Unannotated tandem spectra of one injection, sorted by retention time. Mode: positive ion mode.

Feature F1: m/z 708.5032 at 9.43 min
MZ	abundance
708.5035	100
706.4676	6
705.4564	5
367.2086	3
184.0729	11

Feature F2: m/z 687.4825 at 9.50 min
MZ	abundance
687.4818	100
685.4627	6
684.4482	2
527.4886	2
526.4852	8
509.4765	9
508.4735	31
490.4681	2
483.3683	1
392.2460	1
391.2471	4
336.2244	2
335.2192	12
283.2833	3
282.2789	8
264.2646	2
244.2263	3
227.1254	3

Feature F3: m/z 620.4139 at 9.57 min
MZ	abundance
620.4067	5
602.0220	4
559.0168	4
558.0154	35
541.0073	10
540.0063	100
478.9875	6
477.9901	40
475.9926	21
457.9801	6
455.9875	16
415.9724	16
413.9732	14
395.9644	5
393.9716	21
391.9751	5
373.9644	4
353.9540	6
351.9590	11
331.9515	10
329.9574	4
289.9395	6
269.9359	4

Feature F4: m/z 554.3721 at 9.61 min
MZ	abundance
554.3717	100
552.6345	6
552.3995	7
551.6286	23
551.3943	11

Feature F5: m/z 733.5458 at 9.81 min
MZ	abundance
733.5403	100
731.5150	4
731.4667	10
589.4875	6
184.0737	27

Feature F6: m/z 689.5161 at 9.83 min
MZ	abundance
689.5146	100
687.4713	4
407.2316	4
351.2151	13
341.3089	4

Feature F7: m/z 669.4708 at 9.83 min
MZ	abundance
669.4708	100
667.4548	4
375.2453	6
319.2272	10
317.2094	9
283.2637	6

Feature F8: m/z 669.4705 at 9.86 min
MZ	abundance
669.4701	100
319.2224	5
317.2057	10
283.2658	5
184.0756	4

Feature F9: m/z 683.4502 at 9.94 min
MZ	abundance
683.4495	100
681.4926	2
680.4769	4
645.6213	2
545.4531	3
397.2254	2
387.2134	7
319.2275	6
227.1243	2

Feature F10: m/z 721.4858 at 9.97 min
MZ	abundance
721.4858	100
719.4947	9
718.5259	5
577.5132	7
547.4042	6
534.3846	9
533.3844	11
491.3804	10
451.3413	9
437.2138	13
267.1639	6
263.2561	6
211.0925	10
109.1005	7

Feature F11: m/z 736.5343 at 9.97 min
MZ	abundance
736.5349	100
734.5331	2
733.5466	2
717.4462	2
619.4732	3
597.4944	4
482.3042	1
320.2610	1
184.0739	3

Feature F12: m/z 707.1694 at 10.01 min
MZ	abundance
707.1677	100
705.5435	3
705.4839	3
704.5086	3
431.0901	6
374.0881	4
372.1039	3
362.0276	3
361.0309	4
359.0301	3
358.0688	5
357.0674	10
356.0726	10
355.0721	12
301.0657	5
300.0589	5
299.0616	5
281.0487	4
225.0417	5
224.0629	4
223.0615	4
184.0730	8

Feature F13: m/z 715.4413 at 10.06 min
MZ	abundance
559.3226	4
555.5159	9
554.5135	26
537.5078	30
536.5048	100
518.4926	5
282.2783	19
272.2583	9
264.2686	8

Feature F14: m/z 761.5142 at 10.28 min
MZ	abundance
761.5110	9
717.4443	5
619.4672	9
602.5211	12
601.5200	27
597.4929	7
493.3467	4
185.0758	6
184.0727	100
164.0075	8
120.9632	5

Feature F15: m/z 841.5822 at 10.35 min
MZ	abundance
841.5818	100
839.5601	2
673.4982	3
654.4719	2
653.4725	5
546.3474	5
545.3429	14
320.2239	2
319.2242	4
211.0937	2
184.0716	3
109.1004	2

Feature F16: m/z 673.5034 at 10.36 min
MZ	abundance
673.5042	100
671.4865	11
670.4643	4
389.2293	4
375.2564	4
337.2776	3
337.2289	3
335.2184	3
333.2043	3
321.2362	4
119.0845	4

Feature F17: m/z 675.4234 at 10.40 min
MZ	abundance
675.4235	100
673.5017	26
672.4968	8
507.3885	4
505.3880	14
479.3714	10

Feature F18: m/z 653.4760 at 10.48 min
MZ	abundance
653.4752	100
650.4935	2
375.2536	3
373.2320	3
319.2200	3
317.2078	6

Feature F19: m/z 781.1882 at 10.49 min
MZ	abundance
781.1881	69
779.5601	7
778.5882	6
778.5366	5
777.5739	5
431.0871	4
373.0933	4
371.0945	4
367.2097	5
361.0305	5
360.0291	6
359.0234	5
357.0679	13
356.0706	13
355.0730	18
299.0628	7
287.0186	4
285.0137	5
267.0031	5
224.0640	4
223.0645	6
185.0739	8
184.0724	100

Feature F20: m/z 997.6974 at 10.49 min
MZ	abundance
997.6975	100
995.7174	3
995.6285	2
687.4853	2
685.4590	4

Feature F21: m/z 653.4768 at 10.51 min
MZ	abundance
653.4761	100
650.4966	2
411.3691	2
384.3274	2
374.2314	2
373.2363	5
358.3087	3
338.2787	1
337.2781	3
319.2208	2
318.2122	3
317.2087	15
105.0686	1

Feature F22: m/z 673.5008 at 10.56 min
MZ	abundance
673.5015	100
671.4867	9
670.4615	6
669.9630	13
573.4883	7
507.3715	16
336.2227	9
335.2177	14
333.2055	8
184.0727	8

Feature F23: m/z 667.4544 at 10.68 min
MZ	abundance
667.4556	100
665.4746	5
387.2155	6
386.3404	5
311.2920	6

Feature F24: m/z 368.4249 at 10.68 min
MZ	abundance
368.4265	100
312.3248	7
130.1573	4

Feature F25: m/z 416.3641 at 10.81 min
MZ	abundance
416.3657	23
205.1212	4
191.1059	16
177.0915	12
152.0803	13
151.0749	100
150.0673	15

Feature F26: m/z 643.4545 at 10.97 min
MZ	abundance
643.4551	100
641.5607	2
389.2204	1
388.2176	3
387.2111	9
365.2346	6
331.1886	1
283.2595	1

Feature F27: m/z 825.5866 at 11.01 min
MZ	abundance
825.5864	100
823.5594	1
638.4854	2
637.4786	4
546.3483	1
545.3408	3
531.3644	1
530.3453	2
529.3480	5
333.2047	1
319.2203	2
211.0933	3
97.1002	1

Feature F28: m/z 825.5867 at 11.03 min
MZ	abundance
825.5869	100
823.6824	1
638.4861	3
637.4806	7
616.5026	1
546.3439	2
545.3413	5
531.3573	1
530.3536	3
529.3491	5
507.3645	1
320.2288	1
319.2236	3
227.1283	1
211.0927	1
147.1155	1
121.1013	1

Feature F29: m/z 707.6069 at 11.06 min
MZ	abundance
707.6080	100
705.5870	2
705.5237	1
705.4825	1
704.5544	1
101.0711	1

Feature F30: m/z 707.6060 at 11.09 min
MZ	abundance
707.6060	100
705.5908	14
705.4963	3
101.0721	3

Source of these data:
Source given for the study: food metagenome
MS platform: maXis
Sample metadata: method: C18 reverse phase UHPLC, maXis Impact HD, ESI positive, LC-MS/MS; food source: plant; extract: ethanol-water (19:1); material: cicerchia
Title: GFOP - Food - Italy - Italy plate1
Repository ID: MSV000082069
